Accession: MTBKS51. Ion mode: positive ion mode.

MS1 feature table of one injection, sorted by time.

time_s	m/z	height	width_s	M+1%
1062	435.359	1.1e2	9	-
1062	397.334	9.8e1	3	-
1062	690.670	9.8e1	4	-
1062	380.324	8.8e1	9	-
1062	751.537	8.6e1	6	-
1062	704.702	6.8e1	4	-
1062	547.482	1.4e2	7	-
1062	541.437	1.3e2	9	-
1062	699.580	1.3e2	5	-
1062	712.608	1.1e2	10	-
1062	581.468	1.0e2	4	-
1062	411.348	9.7e1	11	-
1062	383.326	6.4e1	8	-
1062	291.246	5.0e1	6	-
1062	229.134	4.2e1	4	-
1062	426.388	3.9e1	4	-
1063	602.542	1.3e2	7	-
1063	627.520	1.2e2	16	-
1063	530.439	1.2e2	12	-
1063	686.552	1.1e2	7	-
1063	733.571	7.4e1	5	-
1063	666.670	7.3e1	5	-
1063	790.574	4.4e1	5	-
1063	594.585	1.3e2	6	-
1063	425.367	1.0e2	5	-
1063	488.392	9.4e1	6	-
1063	568.574	8.6e1	3	-
1063	511.379	6.4e1	5	-
1063	381.316	6.0e1	13	-
1063	413.372	4.1e1	5	-
1064	501.402	1.5e2	67	-
1064	421.341	1.4e2	19	-
1064	632.587	1.4e2	4	-
1064	642.552	1.3e2	4	-
1064	558.471	1.2e2	11	-
1064	478.418	1.1e2	18	-
1064	417.307	1.1e2	8	37
1064	433.343	1.1e2	5	-
1064	544.454	1.1e2	5	-
1064	397.343	9.1e1	2	-
1064	436.373	8.5e1	5	-
1064	747.570	8.0e1	10	-
1064	380.319	7.9e1	7	-
1064	745.569	6.8e1	5	-
1064	741.617	6.0e1	5	-
1064	537.500	1.4e2	2	-
1064	449.370	1.3e2	5	-
1064	628.519	1.3e2	4	-
1064	630.566	1.2e2	3	-
1064	480.426	1.2e2	36	-
1064	669.561	1.1e2	5	-
1064	662.641	1.1e2	7	-
1064	685.571	1.1e2	7	-
1064	466.408	1.1e2	26	-
1064	713.592	8.7e1	4	-
1064	637.529	8.6e1	3	-
1064	502.408	8.3e1	15	-
1064	697.585	8.2e1	7	-
1064	731.576	8.2e1	4	-
1064	511.391	7.1e1	8	-
1064	610.178	6.9e1	23	-
1064	709.583	6.6e1	6	-
1064	700.219	6.5e1	5	-
1064	195.121	4.6e1	5	-
1064	916.724	4.5e1	4	-
1064	720.719	4.1e1	5	-
1065	515.417	1.5e2	24	-
1065	467.417	1.5e2	6	-
1065	618.572	1.4e2	7	-
1065	506.441	1.4e2	12	-
1065	512.410	1.3e2	6	-
1065	335.273	1.3e2	102	-
1065	689.546	1.1e2	3	-
1065	511.480	1.1e2	8	-
1065	540.536	1.0e2	7	-
1065	654.553	1.0e2	3	-
1065	667.547	8.5e1	7	-
1065	486.384	8.3e1	7	-
1065	391.285	7.9e1	4	-
1065	457.341	6.9e1	9	-
1065	680.689	4.7e1	3	-
1065	403.301	4.5e1	2	-
1065	398.351	4.5e1	4	-
1065	786.615	4.3e1	4	-
1065	352.299	4.1e1	4	-
1065	532.459	1.3e2	6	-
1065	447.353	1.3e2	10	-
1065	518.447	1.3e2	3	-
1065	497.458	1.1e2	8	-
1065	582.577	1.1e2	4	49
1065	409.344	1.1e2	20	-
1065	395.330	1.0e2	15	-
1065	746.567	9.8e1	5	-
1065	678.668	9.6e1	6	-
1065	471.357	9.0e1	5	-
1065	676.660	8.2e1	4	-
1065	691.522	8.0e1	5	-
1065	486.376	7.9e1	4	-
1065	725.625	7.6e1	3	-
1065	526.525	6.9e1	5	-
1065	427.384	5.8e1	16	-
1065	432.325	4.8e1	3	-
1065	787.609	4.1e1	5	-
1066	524.495	1.5e2	4	-
1066	656.557	1.4e2	12	-
1066	559.475	1.4e2	5	-
1066	658.505	1.4e2	3	-
1066	453.402	1.3e2	6	-
1066	551.514	1.3e2	4	-
1066	492.429	1.2e2	28	-
1066	423.345	1.1e2	8	-
1066	397.337	1.0e2	2	-
1066	657.551	1.0e2	5	-
1066	393.311	8.6e1	9	-
1066	554.444	7.6e1	4	-
1066	715.584	6.8e1	6	-
1066	590.541	1.4e2	4	-
1066	421.345	1.2e2	8	-
1066	437.370	1.2e2	14	-
1066	438.374	1.2e2	14	-
1066	516.423	9.1e1	3	-
1066	436.367	6.7e1	3	-
1066	367.306	6.1e1	8	-
1067	673.580	1.2e2	4	-
1067	273.160	1.2e2	2	-
1067	565.525	1.1e2	5	-
1067	217.103	1.1e2	7	-
1067	698.213	8.0e1	3	-
1067	457.348	8.0e1	4	-
1067	322.289	7.2e1	3	-
1067	422.351	6.7e1	3	-
1067	215.123	6.1e1	12	-
1068	396.330	1.4e2	6	-
1068	411.355	1.1e2	5	-
1068	716.552	7.7e1	5	-
1068	349.283	4.5e1	7	-
1069	134.956	1.2e2	2	-
1069	104.008	1.1e2	2	-
1069	494.801	9.6e1	3	-
1070	142.925	1.1e2	4	-
1070	165.988	7.9e1	3	-
1070	137.966	6.3e1	4	-
1070	224.988	6.7e1	3	-
1070	135.927	4.1e1	3	-
1071	183.958	9.7e1	3	-
1071	170.962	5.8e1	4	-
1071	284.832	1.2e2	3	-
1072	306.859	6.4e1	6	-
1072	158.002	1.3e2	13	-
1072	300.891	1.1e2	7	-
1072	130.007	1.1e2	11	-
1072	289.855	9.4e1	6	-
1073	184.985	7.4e1	10	-
1073	153.001	4.6e1	5	-
1073	404.785	4.5e1	4	-
1073	192.977	6.2e1	4	-
1073	330.875	4.3e1	4	-
1074	285.857	1.2e2	6	-
1074	277.859	7.7e1	5	-
1074	301.884	5.3e1	4	-
1074	298.876	4.4e1	3	-
1074	304.874	1.1e2	4	-
1074	110.519	7.6e1	15	-
1074	126.963	5.4e1	17	-
1074	163.991	5.0e1	11	-
1074	253.836	3.8e1	10	-
1075	169.976	1.1e2	13	-
1075	275.881	1.0e2	8	-
1075	138.996	4.4e1	9	-
1075	109.020	3.9e1	13	-
1075	137.964	3.8e1	5	-
1075	494.805	4.5e1	7	-
1076	297.877	1.2e2	4	-
1076	453.778	8.5e1	7	-
1076	183.983	8.2e1	12	-
1076	145.929	7.1e1	6	-
1076	152.953	5.4e1	6	-
1076	480.707	5.2e1	4	-
1076	171.990	1.1e2	8	-
1076	156.970	9.5e1	14	-
1076	199.985	5.0e1	9	-
1076	102.013	4.7e1	23	-
1076	107.961	3.8e1	10	-
1077	408.780	1.1e2	7	22
1077	254.855	7.4e1	6	-
1077	259.882	7.2e1	3	-
1077	176.970	4.8e1	6	-
1077	286.875	3.8e1	4	-
1078	147.968	9.8e1	15	-
1079	180.988	4.0e1	11	-
1079	297.880	1.0e2	5	-
1079	155.987	6.4e1	7	-
1079	260.878	4.4e1	9	-
1080	142.961	1.3e2	23	-
1080	259.886	1.0e2	14	-
1080	303.881	1.0e2	4	-
1080	115.966	8.0e1	21	-
1080	247.941	6.4e1	12	-
1080	318.786	5.2e1	5	-
1080	277.858	4.9e1	5	-
